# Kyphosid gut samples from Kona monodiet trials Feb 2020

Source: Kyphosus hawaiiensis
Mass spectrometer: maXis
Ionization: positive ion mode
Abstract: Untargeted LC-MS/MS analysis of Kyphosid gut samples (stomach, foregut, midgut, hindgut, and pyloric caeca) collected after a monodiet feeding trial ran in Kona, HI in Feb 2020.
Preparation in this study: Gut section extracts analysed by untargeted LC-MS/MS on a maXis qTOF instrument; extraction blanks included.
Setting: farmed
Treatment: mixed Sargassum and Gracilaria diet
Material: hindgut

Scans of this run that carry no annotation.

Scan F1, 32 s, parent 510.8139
VS >50%: [306.8517	164.9206]
S 20-50%: [322.8257	180.8943]
M 5-20%: [308.8489	448.7847	324.8216	450.7793	464.7596]
W <5%: [166.9165]

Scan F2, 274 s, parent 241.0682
VS >50%: [179.0699]
M 5-20%: [180.0733	137.0229]
W <5%: [165.0546	109.0284	193.0845	147.0433	181.0770	151.0384	105.0702]

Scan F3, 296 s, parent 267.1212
VS >50%: [165.0540]
S 20-50%: [147.0447]
M 5-20%: [193.0503	166.0584	205.0858	211.0597	135.0426]
W <5%: [93.0691]

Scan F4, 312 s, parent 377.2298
VS >50%: [377.2298]
M 5-20%: [359.2201]

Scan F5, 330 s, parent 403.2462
VS >50%: [403.2458]
S 20-50%: [385.2312]

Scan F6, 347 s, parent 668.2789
VS >50%: [285.2420	283.2271]
M 5-20%: [286.2447	322.9924	284.2285	379.0179	397.0263]
W <5%: [433.1974	587.2033	211.2050]

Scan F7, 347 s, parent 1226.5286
VS >50%: [416.3005]
S 20-50%: [434.3113	417.3052]
M 5-20%: [338.2682	398.2889	636.3598	637.3578	350.2684	251.0768	144.0654]

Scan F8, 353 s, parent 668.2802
VS >50%: [285.2425]
S 20-50%: [286.2456]
M 5-20%: [322.9915	379.0181	397.0301]
W <5%: [589.2161	435.2146	225.0130	287.2476	211.2065]

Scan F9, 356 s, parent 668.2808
VS >50%: [285.2424]
S 20-50%: [286.2469]
M 5-20%: [322.9917	397.0262	435.2159	589.2195]
W <5%: [261.0364	668.2760	211.2072]

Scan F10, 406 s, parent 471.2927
VS >50%: [471.2933]
M 5-20%: [299.2551	297.2414]
W <5%: [98.9857	300.2603]

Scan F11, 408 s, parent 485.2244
VS >50%: [393.1775	198.9744]
S 20-50%: [485.2250	311.2564]
M 5-20%: [394.1794	184.0735	104.1071	216.9844	124.9375]
W <5%: [312.2580]

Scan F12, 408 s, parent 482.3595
VS >50%: [198.9742	393.1770]
S 20-50%: [311.2582]
M 5-20%: [184.0729	104.1077	394.1836	482.3624	155.0106	124.9394]
W <5%: [480.3438]

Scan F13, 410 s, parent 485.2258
VS >50%: [198.9742	393.1769]
S 20-50%: [311.2589	394.1824]
M 5-20%: [485.2267	184.0727	374.2274	104.1090	98.9860	124.9392]

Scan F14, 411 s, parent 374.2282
VS >50%: [120.0031	374.2283]
M 5-20%: [162.0122	118.0239]
W <5%: [356.2164]

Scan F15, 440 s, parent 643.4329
VS >50%: [643.4321]
M 5-20%: [563.3205	641.4152	626.4242	625.4190]
W <5%: [564.3204	198.9720]

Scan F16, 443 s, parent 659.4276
VS >50%: [659.4290]
W <5%: [657.4072	592.2605	200.9510	529.2612	601.2643	437.2060]

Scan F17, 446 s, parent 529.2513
VS >50%: [437.2034	198.9743]
S 20-50%: [529.2502	438.2072]
M 5-20%: [341.3060	342.3063	216.9850]
W <5%: [439.2098	173.0210	124.9369]

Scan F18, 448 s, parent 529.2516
VS >50%: [437.2023	198.9738]
S 20-50%: [529.2505	341.3036	438.2072]
M 5-20%: [155.0086	473.3040	342.3093	354.3048	216.9827]

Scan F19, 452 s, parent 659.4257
VS >50%: [659.4290]
S 20-50%: [657.4137]
M 5-20%: [321.1769	601.3865	602.3877	349.0054	656.4010	505.2212	598.3557	592.2565]

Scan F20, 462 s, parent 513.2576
VS >50%: [198.9740	421.2094]
S 20-50%: [513.2573]
M 5-20%: [422.2121	423.2235	104.1070	184.0733]
W <5%: [124.9383	216.9846	339.2869]

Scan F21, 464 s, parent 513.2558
VS >50%: [198.9740	421.2086]
S 20-50%: [513.2557]
M 5-20%: [422.2124	423.2186]
W <5%: [199.9790	184.0739	124.9371	104.1065	216.9855]

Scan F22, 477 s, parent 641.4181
VS >50%: [641.4172]
M 5-20%: [299.1958	639.4000]
W <5%: [165.0872]

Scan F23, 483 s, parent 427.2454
VS >50%: [427.2463]
S 20-50%: [315.1205	301.1389]
M 5-20%: [167.1040	189.0158	302.1415	316.1210]
W <5%: [158.9666	371.1692]

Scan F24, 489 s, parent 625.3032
VS >50%: [622.0285]
S 20-50%: [623.0320]
M 5-20%: [540.0055]
W <5%: [477.9878	625.3025	558.0167	475.9958	455.9882	393.9691	541.0093]

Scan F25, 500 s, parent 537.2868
VS >50%: [537.2875]
S 20-50%: [509.2935]
M 5-20%: [510.2940	282.2793	535.2702	200.9551	437.2745	508.2454	194.9993	522.2637]

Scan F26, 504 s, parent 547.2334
VS >50%: [547.2352]
M 5-20%: [545.2209	545.5068	545.4036	474.2417	505.2232	528.4766	475.2438	506.2239]
W <5%: [345.2411]

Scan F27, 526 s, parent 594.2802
VS >50%: [591.2584	594.2797	533.2563	592.2616]
S 20-50%: [534.2598]
M 5-20%: [326.3075	515.2417	547.2731	487.2449	531.2354]

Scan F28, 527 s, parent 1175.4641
VS >50%: [587.2292	589.2438]
S 20-50%: [588.2316	590.2488]
M 5-20%: [591.2568]
W <5%: [592.2600	593.2736]

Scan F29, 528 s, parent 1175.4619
VS >50%: [587.2299	589.2438]
S 20-50%: [588.2331	590.2490]
M 5-20%: [591.2584]
W <5%: [592.2628	593.2764]

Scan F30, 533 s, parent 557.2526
VS >50%: [557.2528]
M 5-20%: [539.2430	486.4300	142.9389	123.1168	513.2532]
W <5%: [514.2631	216.9228	541.2544]

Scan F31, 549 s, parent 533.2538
VS >50%: [533.2549]
M 5-20%: [531.2393	460.2625]
W <5%: [461.2665	518.2313	507.2777	458.2474	505.2648	435.2536	446.2408]

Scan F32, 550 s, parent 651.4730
VS >50%: [466.4627]
S 20-50%: [467.4670	264.2689]
M 5-20%: [265.2700	468.4736	252.2709]
W <5%: [448.4511	266.2819	282.2816	224.1997]

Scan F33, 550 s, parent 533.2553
VS >50%: [533.2552]
M 5-20%: [531.2399	460.2621]
W <5%: [461.2671	446.2447	445.2402	458.2463	505.2574	459.2530	459.2187]

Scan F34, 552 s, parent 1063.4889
VS >50%: [531.2395	533.2548]
S 20-50%: [532.2421	534.2577]
M 5-20%: [535.2616]
W <5%: [529.2251	530.2247]

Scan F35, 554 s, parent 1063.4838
VS >50%: [531.2394]
S 20-50%: [533.2542	532.2430]
M 5-20%: [534.2563	529.2231]
W <5%: [530.2272	535.2634]

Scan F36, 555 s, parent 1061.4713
VS >50%: [531.2389	529.2237]
S 20-50%: [533.2532	532.2429	530.2273]
M 5-20%: [534.2583]
W <5%: [535.2646]

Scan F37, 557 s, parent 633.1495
VS >50%: [633.1498]
W <5%: [264.2675	184.8881	494.4989	357.0656	145.0466	574.1873]

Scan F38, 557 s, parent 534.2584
VS >50%: [531.2374	532.2416]
S 20-50%: [534.2571]
M 5-20%: [460.2610	458.2456	459.2517	461.2653]
W <5%: [443.2205	445.2370	518.2321]

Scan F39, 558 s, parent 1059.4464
VS >50%: [529.2233	531.2381]
S 20-50%: [530.2263	533.2536]
M 5-20%: [532.2424	534.2594]
W <5%: [535.2653]

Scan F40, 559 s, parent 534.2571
VS >50%: [531.2379	532.2421]
S 20-50%: [534.2568]
M 5-20%: [460.2606	458.2466	459.2498	461.2692]
W <5%: [443.2228	518.2343	445.2378]

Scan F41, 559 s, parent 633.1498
VS >50%: [633.1489]
M 5-20%: [264.2660]
W <5%: [184.8893	357.0636	573.1965	265.2724]

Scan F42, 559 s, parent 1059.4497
VS >50%: [529.2232	531.2385]
S 20-50%: [533.2538	530.2268	532.2417]
M 5-20%: [534.2568]
W <5%: [535.2591]

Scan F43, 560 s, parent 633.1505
VS >50%: [633.1499]
W <5%: [264.2703	630.2826	223.0648	355.0693	225.0407	282.2764	631.4463	287.0090	197.0768]

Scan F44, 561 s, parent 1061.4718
VS >50%: [529.2235	531.2391	533.2549]
S 20-50%: [530.2258	532.2426]
M 5-20%: [534.2576]
W <5%: [535.2662]

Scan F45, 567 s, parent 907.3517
VS >50%: [907.3499]
W <5%: [515.1959	184.0732]

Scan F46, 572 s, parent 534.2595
VS >50%: [531.2371	532.2426	534.2568]
M 5-20%: [460.2626	518.2325	458.2477	461.2701	184.8905	459.2526	495.2986]

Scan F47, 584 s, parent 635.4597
VS >50%: [635.4607]
M 5-20%: [427.3184	548.4319	115.0862	284.8130	184.8880	421.2682	422.2724	618.4526	407.2547]

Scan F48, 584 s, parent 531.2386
VS >50%: [529.2258	531.2382]
M 5-20%: [458.2451	456.2325	184.8872	445.2386	457.2380	459.2598	460.2588	443.2258]

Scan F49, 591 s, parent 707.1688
VS >50%: [707.1719]
S 20-50%: [184.0732]
M 5-20%: [705.6136	704.6213]
W <5%: [284.8159	185.0757	124.9988	446.7067	184.8898]

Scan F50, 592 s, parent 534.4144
VS >50%: [534.4129	531.2397	532.2422]
M 5-20%: [282.2809	320.2190	460.2588	458.2497	184.8895	507.2656	461.2695]

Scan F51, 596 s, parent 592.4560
VS >50%: [592.4547]
M 5-20%: [334.2360	308.2955	326.3064	335.2386]
W <5%: [590.2567	90.9766	278.2821	284.8126	184.8868]

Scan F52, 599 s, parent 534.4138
VS >50%: [534.4139]
S 20-50%: [531.2385]
M 5-20%: [532.2435	184.8883	460.2701	282.2794	306.2038	214.9871	230.9804	519.2322]

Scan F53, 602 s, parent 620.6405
VS >50%: [540.0054]
S 20-50%: [477.9902	558.0187	475.9922]
M 5-20%: [393.9703	455.9886	331.9521	415.9702	541.0086	413.9774]

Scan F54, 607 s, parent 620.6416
VS >50%: [540.0064]
S 20-50%: [558.0143	477.9897	393.9722	455.9871]
M 5-20%: [475.9919	415.9721	413.9763	351.9604	541.0088]

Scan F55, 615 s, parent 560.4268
VS >50%: [560.4266]
M 5-20%: [158.9644	184.8876	284.8183	90.9770	332.2181	162.9080]
W <5%: [82.9443	285.8174	557.4485]

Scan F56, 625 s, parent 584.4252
VS >50%: [584.4265]
S 20-50%: [342.2014	264.2690	356.2185]
M 5-20%: [343.2047	357.2219	265.2730	282.2765	190.9009]
W <5%: [284.8114]

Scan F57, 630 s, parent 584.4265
VS >50%: [584.4252	356.2176]
M 5-20%: [357.2202	342.2010]
W <5%: [106.0504	273.1799	342.2646	80.9481	358.2260	264.2667]

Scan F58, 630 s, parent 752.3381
VS >50%: [584.4268]
S 20-50%: [585.4326]
M 5-20%: [356.2188	586.4323	190.8999]
W <5%: [709.3877	248.8577	80.9487	352.8046	357.2206]

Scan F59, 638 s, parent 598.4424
VS >50%: [598.4418	356.2182]
M 5-20%: [357.2206]
W <5%: [287.1972	226.9502	158.9638	184.8886	90.9787	144.0036	358.2190]

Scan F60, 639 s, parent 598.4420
VS >50%: [598.4418	356.2177]
M 5-20%: [357.2224]
W <5%: [358.2251	287.1956	144.0026	120.0036	370.2342]

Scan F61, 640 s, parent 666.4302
VS >50%: [598.4419]
S 20-50%: [599.4457]
M 5-20%: [356.2184	600.4517]
W <5%: [357.2225	664.4243	284.8140	158.9624	601.4519	90.9764]

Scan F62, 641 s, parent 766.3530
VS >50%: [598.4411]
S 20-50%: [599.4453]
M 5-20%: [356.2177	600.4482]
W <5%: [357.2230	698.3639	226.9507	695.5115	628.5504]

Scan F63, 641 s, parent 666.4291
VS >50%: [598.4416]
S 20-50%: [599.4482]
M 5-20%: [356.2162	600.4487	664.4219	284.8137]
W <5%: [158.9635	357.2228	226.9501	264.2682]

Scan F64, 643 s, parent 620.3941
VS >50%: [620.3941]
S 20-50%: [540.0062]
M 5-20%: [382.2003	558.0202	477.9903	393.9747]
W <5%: [383.2043	475.9929	455.9915	415.9737]

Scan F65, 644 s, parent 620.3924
VS >50%: [620.3923]
S 20-50%: [382.2001]
M 5-20%: [540.0030	477.9896	558.0176]
W <5%: [475.9957	413.9788	455.9873	383.2022	393.9683]

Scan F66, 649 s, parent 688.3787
VS >50%: [620.3909]
S 20-50%: [621.3932]
M 5-20%: [216.9226	685.4387	158.9634	622.3947	226.9489	218.9194	352.8021]
W <5%: [686.4427]

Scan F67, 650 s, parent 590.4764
VS >50%: [590.4758]
M 5-20%: [588.4583	348.2516	587.5494	264.2694]
W <5%: [588.5549	142.9387	265.2737	90.9773	334.2314]

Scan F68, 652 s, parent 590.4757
VS >50%: [590.4756]
M 5-20%: [588.4597	348.2497	587.5447]
W <5%: [588.5500	349.2536	142.9394	334.2361	90.9785	164.9202]

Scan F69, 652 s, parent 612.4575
VS >50%: [612.4587	370.2334]
M 5-20%: [371.2370	610.4390	356.2174]
W <5%: [609.3438	372.2400	610.3446	287.1997	158.9657]

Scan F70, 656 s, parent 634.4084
VS >50%: [634.4097]
M 5-20%: [396.2174	158.9646	632.3910	226.9509	164.9196]
W <5%: [90.9762	397.2205	422.1989	631.5239]

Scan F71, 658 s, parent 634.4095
VS >50%: [634.4082]
M 5-20%: [396.2168	632.3896	158.9627	164.9220]
W <5%: [226.9501	397.2177	90.9770	422.1925	398.2128]

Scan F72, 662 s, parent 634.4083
VS >50%: [634.4083]
S 20-50%: [396.2153]
M 5-20%: [397.2198]
W <5%: [226.9519	632.3909	164.9196	158.9640	90.9771	631.5288	422.1956]

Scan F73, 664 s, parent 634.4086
VS >50%: [634.4080]
M 5-20%: [396.2155]
W <5%: [397.2205	226.9518	632.3945	164.9220	158.9629	90.9771	398.2158	422.1942]

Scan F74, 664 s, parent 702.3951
VS >50%: [634.4081]
S 20-50%: [635.4109]
M 5-20%: [142.9388	636.4071	226.9514	158.9639	396.2158]
W <5%: [632.3953	90.9762	702.3932]

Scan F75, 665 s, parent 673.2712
VS >50%: [164.9198]
S 20-50%: [232.9072	142.9392]
M 5-20%: [200.9503	634.4081]
W <5%: [671.5593	670.4025	166.9178	175.0338	216.9185]

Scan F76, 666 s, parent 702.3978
VS >50%: [634.4094]
S 20-50%: [635.4114]
M 5-20%: [226.9509	142.9386	636.4131	158.9642	396.2185]
W <5%: [264.8434	90.9765	637.4147]

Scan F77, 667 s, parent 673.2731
VS >50%: [164.9207]
S 20-50%: [232.9066	142.9398]
M 5-20%: [634.4055	200.9518]
W <5%: [166.9181	671.5968	123.0427	538.3027	396.2142]

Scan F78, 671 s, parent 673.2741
VS >50%: [164.9201]
S 20-50%: [232.9081	142.9378]
M 5-20%: [200.9513	634.4131	166.9178]
W <5%: [226.9506	165.9214	537.3030	234.9109]

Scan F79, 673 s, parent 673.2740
VS >50%: [164.9196	232.9066]
S 20-50%: [142.9389]
M 5-20%: [200.9521	634.4107	226.9526	158.9634	396.2199]
W <5%: [135.0039	670.4061]

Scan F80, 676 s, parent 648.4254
VS >50%: [648.4258]
S 20-50%: [164.9196]
M 5-20%: [410.2328	646.4122	142.9384]
W <5%: [232.9070	411.2358	158.9640	226.9517	408.2137]

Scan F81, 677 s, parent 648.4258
VS >50%: [648.4238]
M 5-20%: [410.2298	164.9206	646.4076]
W <5%: [411.2348	142.9380	226.9518	408.2150	396.2148	347.0893]

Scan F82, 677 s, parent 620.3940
VS >50%: [620.3942	142.9383]
S 20-50%: [382.2011	540.0038]
M 5-20%: [477.9912	455.9903	558.0086	475.9971	216.9213	415.9748]

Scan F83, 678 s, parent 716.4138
VS >50%: [648.4250]
S 20-50%: [649.4273]
M 5-20%: [650.4308	164.9199	232.9071	226.9498]
W <5%: [646.4159	158.9639	410.2367	673.4781]

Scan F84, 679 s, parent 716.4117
VS >50%: [648.4263]
S 20-50%: [649.4282]
M 5-20%: [650.4254	410.2295]
W <5%: [646.4086	164.9197	226.9501	232.9094	716.4089	158.9636]

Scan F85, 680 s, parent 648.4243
VS >50%: [648.4260]
S 20-50%: [410.2308]
M 5-20%: [164.9200	411.2336]
W <5%: [646.4088	142.9386	436.2119	412.2311	396.2161	226.9497]

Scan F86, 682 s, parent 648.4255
VS >50%: [648.4258]
S 20-50%: [410.2322]
M 5-20%: [164.9207]
W <5%: [411.2368	646.4078	436.2107	232.9082	412.2277	142.9382	396.2159]

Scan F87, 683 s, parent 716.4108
VS >50%: [648.4243]
S 20-50%: [649.4290]
M 5-20%: [650.4258]
W <5%: [410.2320	646.4032	164.9191	158.9633	651.4272	716.4182	226.9506]

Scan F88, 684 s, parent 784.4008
VS >50%: [648.4240]
S 20-50%: [649.4280]
M 5-20%: [650.4265	716.4129	226.9514	164.9196]
W <5%: [620.3879	717.4144	158.9638	232.9066]

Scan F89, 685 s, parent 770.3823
VS >50%: [226.9508	634.4082]
S 20-50%: [158.9644	635.4141	362.9247]
M 5-20%: [164.9197	636.4105	200.9512	702.3988	90.9769]

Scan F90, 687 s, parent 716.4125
VS >50%: [648.4255]
S 20-50%: [649.4289]
M 5-20%: [650.4290	410.2316]
W <5%: [164.9200	232.9077	226.9515	651.4285	646.4139	670.4095]

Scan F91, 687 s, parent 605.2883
VS >50%: [164.9204]
M 5-20%: [142.9380	200.9533]
W <5%: [348.2626	166.9187	239.2018	226.9525	603.4077	158.9624	586.4518]

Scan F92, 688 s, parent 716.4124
VS >50%: [648.4247]
S 20-50%: [649.4274]
M 5-20%: [650.4288	410.2304]
W <5%: [226.9512	164.9201	716.4109	646.4086	647.4124	651.4294]

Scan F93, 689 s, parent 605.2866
VS >50%: [164.9203]
S 20-50%: [142.9381]
M 5-20%: [200.9524	348.2538	287.1974]
W <5%: [166.9158	226.9504	349.2561	162.0521	165.9165]

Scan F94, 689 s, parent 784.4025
VS >50%: [648.4260]
S 20-50%: [649.4296]
M 5-20%: [650.4305	226.9539	716.4162]
W <5%: [646.4113	688.4099	164.9201	232.9067	158.9648]

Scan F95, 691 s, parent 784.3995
VS >50%: [648.4266]
S 20-50%: [649.4269]
M 5-20%: [650.4304	226.9511	716.4172]
W <5%: [717.4154	458.1874	410.2350	158.9646	646.4089]

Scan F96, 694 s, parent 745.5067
VS >50%: [83.0606]
S 20-50%: [164.9199	200.9507]
M 5-20%: [226.9509	142.9391	232.9090	158.9628	336.9231	685.4548	216.9219]

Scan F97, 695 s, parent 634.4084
VS >50%: [634.4089	226.9507]
S 20-50%: [158.9639	396.2151]
M 5-20%: [90.9768]
W <5%: [362.9260	397.2211	264.2686	632.3826	294.9418]

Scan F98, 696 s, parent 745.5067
VS >50%: [83.0610]
S 20-50%: [200.9519]
M 5-20%: [226.9517	164.9201	336.9309	232.9103	158.9662	667.4398]
W <5%: [142.9386	685.4484]

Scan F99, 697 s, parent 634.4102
VS >50%: [634.4088	226.9516]
S 20-50%: [158.9640	396.2172]
M 5-20%: [90.9771	362.9238]
W <5%: [397.2211	294.9388	227.9532	410.2300]

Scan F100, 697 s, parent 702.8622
VS >50%: [226.9510	634.4089]
S 20-50%: [635.4114]
M 5-20%: [158.9630	362.9264	636.4111	90.9771	294.9380	227.9548]
W <5%: [430.9150]

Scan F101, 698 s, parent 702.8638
VS >50%: [226.9514	634.4110]
S 20-50%: [158.9640	635.4114]
M 5-20%: [362.9265	636.4159	294.9381	396.2175	430.9137	90.9769]

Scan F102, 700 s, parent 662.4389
VS >50%: [662.4420	226.9512]
S 20-50%: [158.9645	660.4237]
M 5-20%: [396.2146	495.2624	592.3963	90.9777	551.3311	252.8763]

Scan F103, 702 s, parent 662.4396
VS >50%: [662.4407	226.9508]
S 20-50%: [158.9634]
M 5-20%: [396.2154	660.4238	592.4009	397.2162	495.2657]
W <5%: [593.3984	90.9781]

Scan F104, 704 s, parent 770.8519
VS >50%: [226.9508]
S 20-50%: [634.4084	362.9269]
M 5-20%: [158.9637	635.4108	430.9117	90.9765	294.9374	164.9203]
W <5%: [227.9561]

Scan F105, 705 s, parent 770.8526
VS >50%: [226.9512]
S 20-50%: [634.4091]
M 5-20%: [362.9258	158.9639	430.9142	294.9391	635.4147]
W <5%: [90.9772	164.9222	227.9545]

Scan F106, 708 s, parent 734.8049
VS >50%: [226.9509]
S 20-50%: [158.9632]
M 5-20%: [362.9261	294.9377	663.4459]
W <5%: [664.4434	430.9122	90.9759	228.9537	691.5071]

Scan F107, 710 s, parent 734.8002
VS >50%: [226.9503]
S 20-50%: [158.9630]
M 5-20%: [362.9247	663.4451	90.9764	227.9537	430.9127	294.9362]
W <5%: [664.4343	673.4952]

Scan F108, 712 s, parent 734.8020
VS >50%: [226.9516]
S 20-50%: [158.9644]
M 5-20%: [362.9273	663.4462	227.9539]
W <5%: [90.9763	294.9389	430.9151	673.4990	664.4384]

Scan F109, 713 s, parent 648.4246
VS >50%: [648.4254]
S 20-50%: [410.2316]
M 5-20%: [164.9201]
W <5%: [411.2339	226.9510	646.4084	396.2182	436.2102	158.9652	412.2310]

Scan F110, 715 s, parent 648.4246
VS >50%: [648.4244]
M 5-20%: [410.2314	164.9202]
W <5%: [411.2325	646.4127	412.2315	226.9523	436.2103	158.9622	396.2235]

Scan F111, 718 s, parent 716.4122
VS >50%: [648.4243]
S 20-50%: [649.4282]
M 5-20%: [650.4254	226.9509]
W <5%: [410.2337	164.9198	158.9641	90.9754	232.9059	646.4151]

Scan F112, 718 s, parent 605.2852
VS >50%: [164.9198]
S 20-50%: [200.9518]
M 5-20%: [142.9391]
W <5%: [336.9261	603.4120	226.9497	90.9766]

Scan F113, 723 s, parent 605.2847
VS >50%: [164.9209]
S 20-50%: [200.9522]
M 5-20%: [142.9387	226.9539]
W <5%: [336.9258	166.9190	158.9629	603.3998	90.9781	144.9346]

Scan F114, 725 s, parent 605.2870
VS >50%: [164.9207]
S 20-50%: [200.9524	142.9393]
M 5-20%: [226.9505	158.9635	336.9272	166.9139]
W <5%: [90.9770]

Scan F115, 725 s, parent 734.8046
VS >50%: [226.9517]
S 20-50%: [158.9649]
M 5-20%: [362.9249	294.9382	430.9121	227.9568	663.4517]
W <5%: [664.4434	200.9537	90.9766]

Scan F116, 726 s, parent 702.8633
VS >50%: [226.9511]
S 20-50%: [158.9638	634.4088]
M 5-20%: [362.9265	635.4121	90.9770	294.9391]
W <5%: [227.9555	430.9110	636.4073]

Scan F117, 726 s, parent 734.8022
VS >50%: [226.9512]
S 20-50%: [158.9644]
M 5-20%: [362.9239	663.4461	90.9770	294.9385	430.9127	227.9566]
W <5%: [691.5139	200.9535]

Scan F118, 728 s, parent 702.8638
VS >50%: [226.9511]
S 20-50%: [158.9639	634.4097]
M 5-20%: [362.9271	635.4154	430.9135	90.9769]
W <5%: [294.9367	227.9554	636.4100]
